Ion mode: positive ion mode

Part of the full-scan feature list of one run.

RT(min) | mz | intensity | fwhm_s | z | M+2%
3.14 | 114.975 | 1.0e1 | 3 | - | -
3.14 | 115.966 | 9.1e0 | 4 | - | -
3.18 | 288.197 | 2.6e1 | 4 | - | -
3.18 | 130.069 | 1.1e1 | 4 | - | -
3.19 | 159.097 | 2.8e1 | 3 | - | -
3.19 | 192.069 | 2.3e1 | 4 | - | -
3.19 | 166.091 | 1.5e1 | 2 | - | -
3.19 | 518.290 | 1.1e1 | 3 | - | -
3.20 | 263.148 | 4.9e1 | 5 | - | -
3.23 | 186.959 | 1.2e1 | 5 | - | -
3.23 | 377.180 | 1.1e1 | 2 | - | -
3.24 | 599.174 | 2.5e1 | 5 | - | -
3.24 | 326.206 | 9.7e0 | 6 | - | -
3.28 | 743.208 | 3.4e1 | 5 | - | -
3.29 | 188.071 | 2.4e1 | 3 | - | -
3.31 | 339.090 | 9.1e0 | 3 | - | -
3.32 | 128.955 | 3.0e1 | 13 | - | -
3.33 | 111.021 | 2.1e1 | 29 | - | -
3.33 | 516.272 | 1.0e1 | 2 | - | -
3.33 | 423.195 | 8.1e0 | 6 | - | -
3.34 | 343.214 | 1.1e1 | 5 | - | -
3.35 | 232.182 | 4.6e1 | 4 | - | -
3.36 | 130.970 | 2.4e1 | 7 | - | -
3.37 | 263.150 | 5.7e1 | 3 | - | -
3.37 | 405.227 | 2.6e1 | 6 | - | -
3.37 | 743.217 | 2.6e1 | 4 | - | -
3.38 | 346.235 | 4.2e1 | 3 | - | -
3.38 | 190.057 | 2.9e1 | 3 | - | -
3.39 | 114.092 | 1.4e1 | 3 | - | -
3.40 | 551.923 | 4.8e1 | 3 | 3 | -
3.40 | 102.095 | 2.3e1 | 15 | - | -
3.40 | 827.902 | 1.6e1 | 3 | - | -
3.41 | 389.240 | 2.4e1 | 4 | - | -
3.42 | 341.144 | 3.1e1 | 4 | - | -
3.44 | 113.968 | 5.1e1 | 50 | - | -
3.44 | 597.144 | 1.1e1 | 3 | - | -
3.44 | 158.009 | 1.0e1 | 4 | - | -
3.45 | 147.050 | 2.8e1 | 4 | - | -
3.45 | 149.078 | 1.9e1 | 3 | - | -
3.46 | 115.967 | 1.2e1 | 9 | - | -
3.47 | 158.964 | 4.5e1 | 11 | - | -
3.48 | 128.956 | 2.6e1 | 5 | - | -
3.48 | 116.077 | 1.2e1 | 4 | - | -
3.48 | 417.260 | 1.9e1 | 3 | - | -
3.48 | 145.937 | 8.6e0 | 4 | - | -
3.50 | 584.184 | 1.8e1 | 3 | - | -
3.50 | 341.138 | 1.0e1 | 3 | - | -
3.52 | 391.204 | 2.7e1 | 2 | - | -
3.52 | 110.019 | 1.0e1 | 5 | - | -
3.53 | 300.200 | 1.3e1 | 4 | - | -
3.53 | 158.967 | 4.1e1 | 8 | - | -
3.53 | 116.072 | 9.1e0 | 4 | - | -
3.54 | 457.114 | 5.8e1 | 4 | - | -
3.55 | 127.078 | 5.6e1 | 3 | - | -
3.55 | 530.018 | 1.5e1 | 2 | - | -
3.55 | 376.166 | 1.1e1 | 3 | - | -
3.56 | 279.147 | 4.0e1 | 3 | - | -
3.57 | 158.004 | 1.1e1 | 6 | - | -
3.58 | 147.050 | 1.9e1 | 3 | - | -
3.59 | 545.115 | 1.0e1 | 3 | - | -
3.59 | 614.140 | 4.2e1 | 3 | - | -
3.59 | 338.555 | 1.9e1 | 4 | - | -
3.59 | 318.035 | 1.2e1 | 4 | - | -
3.60 | 680.074 | 3.7e1 | 3 | - | -
3.60 | 1795.359 | 2.7e1 | 4 | - | -
3.60 | 725.068 | 1.1e1 | 3 | - | -
3.61 | 564.156 | 4.6e1 | 4 | - | -
3.61 | 154.999 | 1.7e1 | 4 | - | -
3.61 | 461.118 | 1.7e1 | 3 | - | -
3.62 | 143.967 | 9.1e0 | 4 | - | -
3.63 | 130.163 | 3.3e1 | 4 | - | -
3.64 | 113.968 | 4.7e1 | 3 | - | -
3.64 | 128.955 | 2.5e1 | 4 | - | -
3.65 | 430.269 | 1.0e1 | 3 | - | -
3.67 | 444.218 | 4.6e1 | 4 | - | -
3.67 | 368.113 | 1.3e1 | 3 | - | -
3.67 | 182.984 | 1.3e1 | 3 | - | -
3.69 | 155.007 | 2.5e1 | 4 | - | -
3.69 | 359.225 | 2.0e1 | 5 | - | -
3.70 | 263.143 | 3.5e1 | 6 | - | -
3.72 | 743.214 | 5.6e1 | 3 | - | -
3.73 | 565.169 | 1.3e1 | 4 | - | -
3.74 | 111.023 | 2.0e1 | 10 | - | -
3.74 | 717.329 | 8.1e0 | 4 | - | -
3.75 | 130.971 | 2.3e1 | 11 | - | -
3.75 | 668.865 | 1.6e1 | 3 | - | -
3.75 | 668.359 | 4.7e1 | 4 | - | -
3.75 | 128.956 | 3.3e1 | 5 | - | -
3.75 | 155.004 | 2.8e1 | 4 | - | -
3.76 | 158.965 | 5.0e1 | 12 | - | -
3.76 | 668.350 | 3.9e1 | 5 | 2 | -
3.78 | 407.168 | 3.1e1 | 5 | - | -
3.78 | 436.182 | 1.9e1 | 3 | - | -
3.79 | 459.140 | 1.3e1 | 3 | - | -
3.80 | 607.599 | 5.9e1 | 2 | - | -
3.80 | 680.077 | 3.9e1 | 7 | - | -
3.80 | 345.213 | 1.6e1 | 4 | - | -
3.81 | 614.138 | 5.3e1 | 4 | - | -
3.81 | 102.095 | 2.2e1 | 11 | - | -
3.81 | 460.285 | 1.3e1 | 2 | - | -
